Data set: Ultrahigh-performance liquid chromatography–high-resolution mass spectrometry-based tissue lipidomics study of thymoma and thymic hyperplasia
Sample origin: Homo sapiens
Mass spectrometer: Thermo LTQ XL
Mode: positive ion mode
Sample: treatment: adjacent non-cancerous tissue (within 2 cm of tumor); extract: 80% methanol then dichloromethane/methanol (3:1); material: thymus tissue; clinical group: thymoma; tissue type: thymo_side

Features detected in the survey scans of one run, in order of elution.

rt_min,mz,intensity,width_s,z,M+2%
14.95,490.423,3.1e3,35,-,-
14.97,956.788,2.5e4,14,1,-
14.97,904.757,1.8e4,15,1,-
14.97,902.740,1.2e4,17,1,-
14.97,929.760,7.2e3,16,-,-
14.97,272.937,6.3e3,15,-,-
14.97,679.706,5.2e3,5,-,-
14.97,598.538,2.8e3,19,-,-
14.99,930.773,4.7e4,13,1,-
14.99,932.788,3.6e4,13,1,-
14.99,744.668,6.9e3,9,1,-
14.99,844.674,6.7e3,9,1,-
14.99,102.128,6.2e3,40,-,-
14.99,560.574,4.0e3,5,-,-
14.99,624.233,3.6e3,37,-,-
14.99,993.845,3.4e3,10,-,-
15.01,958.803,3.0e4,10,1,-
15.01,803.698,2.7e4,6,1,-
15.01,716.637,7.2e3,9,1,-
15.01,818.659,4.9e3,7,-,-
15.01,870.690,3.5e3,14,1,-
15.01,432.236,2.9e3,41,-,-
15.02,928.757,1.1e4,13,-,-
15.02,800.303,6.7e3,13,1,-
15.04,693.685,4.7e4,8,1,8
15.04,652.658,4.8e3,8,-,-
15.04,1048.797,4.0e3,12,-,-
15.04,1020.766,3.8e3,9,1,-
15.04,1018.859,3.3e3,15,-,-
15.06,974.745,1.6e4,7,1,16
15.06,196.752,8.8e3,5,-,-
15.06,827.674,8.2e3,4,2,-
15.06,1019.639,6.3e3,7,1,-
15.06,630.613,6.1e3,14,1,44
15.06,198.651,5.6e3,38,-,-
15.06,692.653,3.3e3,10,-,-
15.06,1074.809,3.1e3,8,1,-
15.08,885.661,5.5e4,7,1,-
15.08,837.678,3.8e4,7,1,12
15.08,816.732,2.6e4,5,-,-
15.08,203.927,8.0e3,8,-,-
15.08,604.598,6.7e3,8,-,-
15.08,992.844,6.5e3,14,-,-
15.08,776.268,5.9e3,13,-,-
15.08,204.178,3.7e3,8,-,-
15.08,894.692,3.5e3,7,-,-
15.08,802.300,3.2e3,11,-,-
15.08,797.688,3.0e3,5,-,-
15.09,667.669,3.6e4,6,1,-
15.09,828.688,1.6e4,6,1,-
15.09,816.656,1.1e4,8,-,-
15.09,952.814,4.9e3,15,-,-
15.11,710.627,3.8e4,6,1,-
15.11,682.595,2.0e4,8,1,-
15.11,815.650,1.1e4,6,-,-
15.11,815.624,1.0e4,8,1,-
15.11,953.647,8.4e3,8,1,-
15.11,746.626,7.6e3,29,-,-
15.11,815.785,7.5e3,8,1,-
15.11,815.566,4.9e3,7,1,-
15.11,1046.779,4.0e3,18,-,-
15.11,180.080,3.0e3,31,-,-
15.13,940.793,3.0e4,13,-,-
15.13,736.642,2.2e4,7,1,-
15.13,913.764,1.3e4,16,-,-
15.13,708.611,1.3e4,9,1,-
15.13,887.667,7.2e3,8,-,-
15.13,808.700,6.9e3,6,1,-
15.13,942.798,5.6e3,13,-,-
15.13,982.803,4.4e3,17,-,-
15.13,569.567,4.0e3,54,-,-
15.13,924.784,3.1e3,10,1,-
15.14,922.766,1.1e4,13,1,-
15.14,597.598,1.1e4,63,-,-
15.14,805.809,9.1e3,7,1,-
15.14,762.657,6.3e3,7,1,-
15.14,701.568,5.3e3,22,1,-
15.14,482.952,5.2e3,7,2,-
15.14,1002.829,4.2e3,5,-,-
15.14,782.684,3.8e3,36,-,-
15.14,734.627,3.4e3,12,-,-
15.14,965.930,3.0e3,15,-,-
15.16,650.643,5.8e4,6,1,6
15.16,950.798,2.3e4,12,1,-
15.16,684.646,4.5e3,13,-,-
15.16,884.730,4.3e3,16,-,-
15.16,191.085,3.4e3,65,-,-
15.18,910.746,7.2e3,16,1,-
15.18,532.543,7.0e3,9,1,-
15.18,196.154,3.2e3,40,-,-
15.18,176.106,3.1e3,31,-,-
15.18,760.219,2.9e3,14,-,-
15.18,124.039,2.8e3,48,-,-
15.19,957.266,1.7e4,6,1,75
15.19,103.811,1.5e4,5,-,-
15.19,976.814,1.2e4,14,1,-
15.19,907.298,1.2e4,5,-,-
15.19,907.210,8.1e3,4,-,-
15.19,802.628,7.4e3,6,1,-
15.19,796.700,7.1e3,18,-,-
15.19,797.703,6.2e3,7,-,-
15.19,236.112,3.7e3,18,-,-
15.19,626.569,3.0e3,26,-,-
15.19,753.706,3.0e3,9,-,-
15.21,101.030,5.5e4,6,-,-
15.21,938.777,1.4e4,16,2,-
15.21,908.296,1.2e4,6,-,-
15.21,103.923,1.2e4,4,-,-
15.21,908.217,9.5e3,4,-,-
15.21,196.758,8.6e3,10,-,-
15.21,947.282,7.4e3,5,1,99
15.21,964.317,6.6e3,4,-,-
15.21,962.315,5.2e3,6,1,-
15.21,670.595,3.8e3,28,-,-
15.21,226.568,3.8e3,4,-,-
15.21,794.606,3.7e3,48,-,-
15.21,226.818,3.1e3,4,-,-
15.21,908.171,3.0e3,4,-,-
15.21,280.263,2.9e3,12,-,-
15.21,117.146,2.7e3,21,-,-
15.23,812.695,4.3e4,6,1,-
15.23,822.715,1.8e4,10,1,-
15.23,198.655,4.8e3,14,-,-
15.23,431.382,3.1e3,7,-,-
15.23,834.679,2.8e3,5,-,-
15.24,620.632,5.1e4,5,1,8
15.24,560.574,2.2e4,7,1,-
15.24,637.658,1.9e4,6,1,-
15.24,665.690,1.3e4,7,1,-
15.24,769.671,4.4e3,23,-,-
15.24,577.601,3.9e3,5,-,-
15.24,240.268,3.6e3,6,-,-
15.24,983.806,2.9e3,33,-,-
15.24,954.771,2.8e3,10,-,-
15.24,359.010,2.8e3,23,-,-
15.26,136.061,7.7e3,30,-,-
15.26,663.673,5.8e3,7,-,-
15.26,848.731,4.8e3,17,1,-
15.26,128.070,4.3e3,6,-,-
15.26,747.630,4.1e3,22,-,-
15.26,965.946,2.9e3,29,-,-
15.28,760.642,1.6e4,27,-,-
15.28,586.589,6.5e3,8,1,-
15.30,878.740,6.1e3,14,1,-
15.30,874.650,4.0e3,12,-,-
15.30,725.644,3.4e3,13,-,-
15.30,1070.324,3.1e3,4,1,-
15.30,701.250,3.0e3,10,-,-
15.31,596.595,2.9e4,60,-,-
15.31,143.154,9.1e3,47,-,-
15.31,994.860,6.4e3,10,1,-
15.31,722.626,3.9e3,16,-,-
15.33,934.804,5.7e4,9,1,15
15.33,904.757,4.3e4,12,1,-
15.33,668.652,5.9e3,21,1,-
15.33,696.610,5.3e3,14,1,-
15.33,852.725,4.7e3,17,1,-
15.33,273.253,3.8e3,7,-,-
15.33,794.599,3.2e3,8,-,-
15.33,103.645,3.0e3,6,-,-
15.35,958.804,5.1e4,11,1,-
15.35,906.773,3.1e4,12,1,28
15.35,930.772,3.1e4,12,1,8
15.35,114.065,8.1e3,30,-,-
15.35,856.711,4.5e3,11,1,-
15.35,909.712,4.1e3,10,1,-
15.35,167.154,3.3e3,19,-,-
15.35,875.655,2.9e3,12,-,-
15.37,636.627,4.7e4,6,1,4
15.37,960.819,3.1e4,12,1,17
15.37,860.730,7.3e3,13,1,-
15.37,681.684,7.3e3,6,-,-
15.37,732.829,6.3e3,10,-,-
15.37,716.587,4.7e3,22,-,-
15.37,985.821,3.9e3,17,-,-
15.37,990.809,3.1e3,30,-,-
15.37,117.101,3.1e3,23,-,-
15.38,918.800,1.4e4,12,1,-
15.38,880.713,4.5e3,6,-,-
15.38,101.867,4.3e3,7,-,-
15.38,804.681,3.9e3,8,-,-
15.38,1020.876,3.8e3,11,-,-
15.38,130.122,2.9e3,31,-,-
15.38,172.152,2.8e3,19,-,-
15.40,695.537,8.4e3,7,1,-
15.40,607.562,6.7e3,6,1,-
15.40,761.645,6.3e3,38,1,-
15.40,307.054,4.4e3,25,-,-
15.40,432.236,2.9e3,21,-,-
15.40,937.820,2.8e3,22,-,-
15.42,647.556,1.6e4,8,1,-
15.42,715.584,1.1e4,29,-,-
15.42,984.819,5.9e3,10,-,-
15.42,877.865,4.2e3,6,1,-
15.42,814.708,4.1e3,5,-,-
15.42,666.636,3.5e3,15,-,-
15.42,101.644,3.2e3,7,-,-
15.42,104.758,3.2e3,8,-,-
15.44,684.611,3.3e4,19,1,9
15.44,886.746,2.5e4,14,-,-
15.44,912.762,2.3e4,15,-,-
15.44,862.746,1.3e4,39,-,-
15.44,668.616,6.6e3,15,1,-
15.44,964.793,6.3e3,22,1,-
15.44,919.732,4.2e3,16,-,-
15.44,660.662,3.9e3,5,-,-
15.44,826.709,3.8e3,14,-,-
15.44,393.289,3.4e3,31,-,-
15.44,698.663,2.9e3,8,-,-
15.45,196.757,8.4e3,6,-,-
15.45,992.825,4.6e3,9,1,-
15.45,835.718,2.8e3,18,-,-
15.47,892.783,3.7e3,16,-,-
15.49,874.321,1.8e4,7,-,-
15.49,969.827,6.8e3,36,-,-
15.49,608.631,5.7e3,6,-,-
15.49,714.648,3.0e3,10,-,-
15.51,679.705,3.5e4,6,1,-
15.51,875.321,1.7e4,8,1,34
15.51,887.749,1.4e4,14,-,-
15.51,774.658,6.4e3,17,-,-
15.51,318.942,5.6e3,44,-,-
15.51,256.175,5.2e3,95,-,-
15.51,872.706,3.9e3,9,-,-
15.52,940.793,4.4e4,14,1,-
15.52,710.627,1.7e4,17,1,-
15.54,738.658,2.2e4,10,1,-
15.54,833.840,1.7e4,6,1,-
15.54,736.642,1.6e4,12,1,-
15.54,913.765,1.4e4,13,-,-
15.54,765.677,1.1e4,11,-,-
15.54,100.075,5.2e3,20,-,-
15.54,831.728,3.6e3,8,-,-
15.54,651.672,3.5e3,5,-,-
15.54,1177.810,3.3e3,12,1,-
15.54,648.459,3.1e3,31,-,-
15.56,978.830,6.4e3,9,1,-
15.56,1022.298,5.7e3,4,1,56
15.56,859.855,5.6e3,7,1,-
15.56,119.089,4.7e3,50,-,-
15.56,638.642,2.9e3,6,-,-
15.58,109.255,4.7e4,5,-,-
15.58,1031.285,9.5e3,6,1,81
15.58,112.036,8.1e3,4,-,-
15.58,983.308,6.7e3,5,-,-
15.58,676.657,3.6e3,7,-,-
15.59,981.242,8.7e3,6,-,-
15.59,981.320,8.2e3,3,-,-
15.59,1036.337,6.7e3,4,1,74
15.59,198.657,4.2e3,12,-,-
15.61,843.729,6.4e4,7,1,9
15.61,744.651,2.3e4,10,1,9
15.61,699.593,1.7e4,14,1,-
15.61,966.809,1.1e4,23,1,-
15.61,196.760,9.0e3,26,-,-
15.61,836.730,6.9e3,46,1,-
15.61,1021.301,4.5e3,6,-,-
15.61,902.777,4.3e3,14,1,-
15.61,842.704,4.3e3,10,-,-
15.61,244.190,3.9e3,51,-,-
15.61,672.625,3.6e3,4,-,-
15.61,729.600,3.2e3,40,-,-
15.61,699.630,3.0e3,18,-,-
15.63,906.773,3.4e4,10,1,-
15.63,695.700,2.8e4,6,1,-
15.63,560.574,1.6e4,6,1,-
15.63,788.673,1.0e4,21,1,-
15.63,824.730,6.0e3,22,-,-
15.63,763.661,5.3e3,17,-,-
15.63,632.629,5.0e3,7,-,-
15.63,429.320,4.1e3,4,-,-
15.63,911.729,3.1e3,4,-,-
15.63,240.268,3.0e3,5,-,-
15.63,586.589,2.8e3,7,-,-
15.63,732.611,2.7e3,27,-,-
15.64,934.805,5.8e4,10,1,12
15.64,909.791,6.0e3,11,-,-
15.64,850.746,4.7e3,43,-,-
15.64,830.659,4.0e3,6,-,-
15.64,880.757,3.8e3,21,1,-
15.66,133.104,3.4e3,79,-,-
15.66,840.688,2.7e3,20,-,-
15.68,171.149,4.6e4,825,-,-
15.68,960.820,3.0e4,12,1,-
15.68,762.657,8.6e3,17,-,-
15.68,842.720,7.5e3,6,-,-
15.68,863.749,7.2e3,41,-,-
15.68,743.615,4.6e3,32,1,-
15.68,986.834,4.5e3,30,-,-
15.70,814.689,5.9e3,7,-,-
15.70,855.741,3.5e3,7,-,-
15.70,712.677,2.9e3,16,-,-
15.70,139.050,2.8e3,45,-,-
15.71,864.762,1.6e4,34,1,-
15.71,895.733,7.0e3,8,1,-
15.71,698.626,4.7e3,40,-,-
15.71,921.816,3.5e3,7,-,-
15.73,724.642,8.4e3,23,1,-
15.73,760.859,6.1e3,6,1,-
15.73,921.750,4.6e3,7,-,-
15.75,116.070,2.5e4,204,-,-
15.75,588.605,1.9e4,6,1,-
15.75,665.689,1.1e4,7,1,-
15.75,101.868,9.2e3,7,-,-
15.75,825.733,4.1e3,25,-,-
15.75,268.300,3.5e3,12,-,-
15.75,605.631,3.4e3,4,-,-
15.75,987.839,3.0e3,14,1,-
15.77,968.824,1.1e4,35,-,-
15.77,994.841,5.6e3,20,1,-
15.77,652.658,5.4e3,8,1,-
15.77,893.716,3.8e3,7,-,-
15.77,894.797,3.5e3,14,-,-
15.77,141.138,3.1e3,26,-,-
15.77,146.173,3.0e3,14,-,-
15.79,137.045,1.1e4,90,-,-
15.79,828.689,3.7e3,17,-,-
15.79,1054.800,3.2e3,8,-,-
15.80,144.101,1.1e4,60,-,-
15.80,905.896,4.4e3,6,1,-
15.80,810.716,4.3e3,25,-,-
15.80,854.705,3.2e3,26,-,-
15.80,840.705,3.2e3,9,1,-
15.82,750.657,1.2e4,19,1,-
15.82,970.840,8.5e3,26,-,-
15.82,871.733,3.4e3,10,-,-
15.82,696.683,3.1e3,36,-,-
15.82,1008.783,2.8e3,4,1,-
15.82,868.739,2.8e3,9,1,-
15.84,920.767,1.9e4,7,1,24
15.84,892.735,1.7e4,6,1,-
15.84,838.747,5.3e3,35,1,-
15.84,664.657,4.9e3,13,1,-
15.84,803.691,4.7e3,22,-,-
15.84,876.761,3.8e3,38,-,-
15.84,993.829,2.9e3,10,-,-
15.86,948.339,2.5e4,8,1,76
15.86,102.258,1.5e4,5,-,-
15.86,102.369,1.1e4,4,-,-
15.86,1030.803,4.6e3,7,-,-
15.86,777.676,3.6e3,20,-,-
15.86,198.645,2.9e3,22,-,-
15.89,117.146,6.2e4,5,-,-
15.89,117.257,6.0e4,5,-,-
15.89,117.368,5.8e4,5,-,-
15.89,117.479,3.4e4,5,-,-
15.89,802.688,7.4e3,22,-,-
15.89,971.843,6.2e3,22,-,-
15.89,937.823,5.2e3,11,1,-
15.89,1055.355,4.3e3,5,-,-
15.89,1096.319,4.3e3,5,-,-
15.89,882.736,4.0e3,35,-,-
15.89,1095.317,3.8e3,5,-,-
15.89,130.122,3.4e3,41,-,-
15.91,1105.304,6.8e3,5,1,76
15.91,1111.355,3.9e3,4,1,-
15.91,997.859,3.3e3,16,-,-
15.91,758.634,3.3e3,22,-,-
15.91,172.152,3.1e3,58,-,-
15.92,712.642,3.2e4,13,1,9
15.92,861.871,2.3e4,5,1,15
15.92,794.598,4.2e3,20,-,-
15.92,429.303,3.9e3,18,-,-
15.92,871.740,3.9e3,15,-,-
15.92,906.809,2.8e3,35,-,-
15.94,936.820,9.1e3,24,-,-
15.94,776.673,8.1e3,15,-,-
15.94,974.800,4.8e3,19,-,-
15.94,636.663,4.5e3,5,-,-
15.94,696.648,4.4e3,11,1,-
15.94,904.792,3.3e3,38,-,-
15.94,1179.823,3.2e3,11,-,-
15.94,116.081,3.1e3,44,-,-
15.94,996.855,3.0e3,22,-,-
15.96,738.658,4.1e4,12,1,-
15.96,768.693,5.7e3,10,-,-
15.96,757.630,4.6e3,29,-,-
15.96,897.753,3.1e3,15,-,-
15.96,866.721,2.9e3,18,-,-
15.98,103.122,1.5e4,79,-,-
15.98,878.756,9.2e3,6,1,32
15.98,228.990,3.6e3,24,-,-
15.99,962.835,1.2e4,28,1,18
15.99,949.786,4.4e3,7,-,-
15.99,821.660,3.5e3,6,-,-
15.99,146.173,3.0e3,23,-,-
16.01,895.811,6.8e3,24,-,-
16.01,820.736,5.1e3,6,-,-
16.01,464.371,5.1e3,25,-,-
16.01,948.783,4.1e3,17,-,-
16.01,973.857,3.7e3,24,1,-
16.03,790.690,6.1e4,13,-,-
16.03,920.825,4.3e4,15,1,15
16.03,892.794,3.6e4,29,1,-
16.03,918.750,7.9e3,10,1,-
16.03,678.673,5.8e3,14,1,-
16.03,144.065,5.1e3,21,-,-
16.05,726.658,1.1e4,18,1,-
16.05,866.778,8.3e3,32,1,-
16.05,820.725,6.9e3,13,-,-
